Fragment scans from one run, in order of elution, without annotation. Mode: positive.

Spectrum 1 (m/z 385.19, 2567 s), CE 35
mz: [122.04, 137.03, 138.13, 177.00, 186.02, 223.11, 224.12, 278.22, 282.43, 295.51, 296.21, 323.22, 340.04, 342.93, 344.23, 345.21, 350.28, 367.13, 368.17, 369.05, 372.50, 377.02]
intensity: [4, 7, 6, 31, 4, 52, 100, 6, 3, 5, 3, 4, 5, 7, 6, 3, 6, 4, 55, 27, 5, 13]

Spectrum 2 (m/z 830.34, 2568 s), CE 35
mz: [303.11, 380.51, 399.40, 427.22, 440.43, 443.83, 471.21, 472.18, 497.30, 501.29, 560.12, 563.54, 632.12, 677.44, 680.00, 699.62, 775.21, 788.48, 795.48, 798.61, 801.67, 813.39]
intensity: [15, 12, 10, 13, 9, 9, 100, 38, 13, 9, 11, 12, 10, 19, 10, 17, 11, 10, 9, 11, 14, 33]

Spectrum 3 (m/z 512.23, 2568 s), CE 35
mz: [189.11, 211.13, 260.14, 292.40, 304.25, 306.15, 324.22, 328.24, 333.40, 342.27, 350.36, 365.26, 381.31, 393.11, 397.02, 409.10, 437.38, 452.18, 468.26, 469.30, 477.51, 494.24]
intensity: [10, 28, 9, 11, 35, 14, 20, 34, 12, 46, 36, 100, 17, 14, 12, 14, 16, 12, 46, 10, 9, 51]

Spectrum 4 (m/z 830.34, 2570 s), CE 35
mz: [264.07, 333.21, 375.16, 426.21, 427.51, 471.15, 472.25, 506.24, 572.90, 631.67, 637.67, 669.21, 677.50, 683.72, 700.63, 703.55, 725.95, 765.44, 769.47, 813.38, 817.61, 819.39]
intensity: [7, 7, 6, 10, 8, 100, 14, 6, 14, 15, 8, 7, 17, 6, 11, 14, 11, 9, 15, 35, 7, 9]

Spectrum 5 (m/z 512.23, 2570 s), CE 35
mz: [172.88, 211.23, 227.09, 239.37, 256.27, 268.14, 292.22, 304.00, 330.83, 342.12, 365.27, 409.35, 413.34, 426.15, 437.04, 458.69, 468.28, 476.37, 490.55, 494.21, 495.19, 498.16]
intensity: [7, 12, 10, 7, 7, 10, 18, 45, 7, 56, 100, 22, 10, 7, 37, 11, 81, 8, 14, 56, 12, 19]

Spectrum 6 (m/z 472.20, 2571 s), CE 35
mz: [160.96, 340.19, 364.26, 366.50, 367.31, 368.33, 383.29, 384.34, 392.24, 397.40, 408.30, 409.25, 410.29, 425.28, 426.27, 427.38, 428.35, 435.35, 436.28, 453.23, 454.21, 455.23]
intensity: [8, 5, 7, 11, 15, 33, 6, 15, 13, 5, 5, 8, 28, 38, 100, 19, 34, 5, 9, 7, 25, 14]

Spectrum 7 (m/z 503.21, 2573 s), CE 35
mz: [186.08, 186.91, 254.18, 271.04, 293.15, 299.12, 309.60, 341.38, 369.33, 370.82, 372.32, 384.78, 389.14, 399.43, 413.19, 417.94, 459.33, 465.31, 474.48, 484.96, 486.10, 490.76]
intensity: [21, 17, 15, 42, 11, 25, 12, 25, 16, 10, 23, 21, 15, 15, 24, 16, 33, 23, 36, 100, 40, 28]

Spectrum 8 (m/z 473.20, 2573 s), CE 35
mz: [189.73, 207.16, 208.07, 223.12, 225.33, 226.16, 230.97, 243.07, 312.32, 324.40, 342.33, 368.11, 370.48, 386.42, 397.60, 417.72, 420.10, 427.40, 428.35, 455.24, 456.25, 457.33]
intensity: [27, 48, 35, 21, 24, 33, 32, 17, 24, 30, 62, 30, 31, 27, 19, 34, 17, 41, 45, 66, 100, 29]

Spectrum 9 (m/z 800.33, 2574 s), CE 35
mz: [390.36, 397.44, 470.37, 486.84, 495.05, 506.25, 560.42, 601.55, 602.25, 620.20, 638.13, 653.40, 679.43, 697.09, 725.78, 727.17, 748.27, 761.02, 762.85, 766.44, 781.50, 782.20]
intensity: [7, 6, 12, 6, 13, 5, 6, 11, 36, 75, 64, 8, 8, 8, 9, 6, 6, 8, 18, 16, 11, 100]

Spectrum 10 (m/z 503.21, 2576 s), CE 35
mz: [196.17, 220.97, 225.21, 254.19, 295.09, 299.12, 323.20, 329.29, 332.11, 333.33, 340.86, 369.53, 371.16, 388.82, 397.32, 439.06, 443.46, 457.42, 459.38, 485.34, 486.38, 495.02]
intensity: [10, 12, 18, 15, 22, 17, 13, 14, 16, 25, 43, 21, 23, 14, 32, 23, 15, 13, 26, 100, 13, 41]

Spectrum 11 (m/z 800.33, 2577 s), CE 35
mz: [371.07, 456.12, 498.16, 506.18, 524.27, 535.46, 540.19, 558.27, 586.21, 594.41, 602.09, 619.65, 620.34, 638.22, 642.49, 644.14, 691.90, 722.02, 744.61, 766.80, 781.89, 782.70]
intensity: [7, 6, 9, 6, 7, 4, 4, 6, 4, 4, 40, 5, 100, 31, 5, 5, 4, 4, 5, 9, 88, 3]

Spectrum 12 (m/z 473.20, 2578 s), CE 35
mz: [207.30, 207.98, 225.12, 226.11, 231.17, 243.14, 311.18, 324.18, 325.14, 342.09, 343.11, 393.37, 398.27, 411.15, 427.20, 428.28, 429.34, 430.32, 437.10, 438.12, 455.22, 456.14]
intensity: [51, 54, 27, 19, 56, 14, 13, 41, 14, 62, 19, 11, 18, 13, 37, 19, 26, 13, 14, 19, 97, 100]

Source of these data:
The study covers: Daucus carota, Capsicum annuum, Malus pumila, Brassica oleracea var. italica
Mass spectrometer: LTQ-FT (Thermo Fisher Scientific)
Sample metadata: isolate: KDRI2022_SE62_KP010; organism: Citrus unshiu; tissue: peeled fruit
Dataset: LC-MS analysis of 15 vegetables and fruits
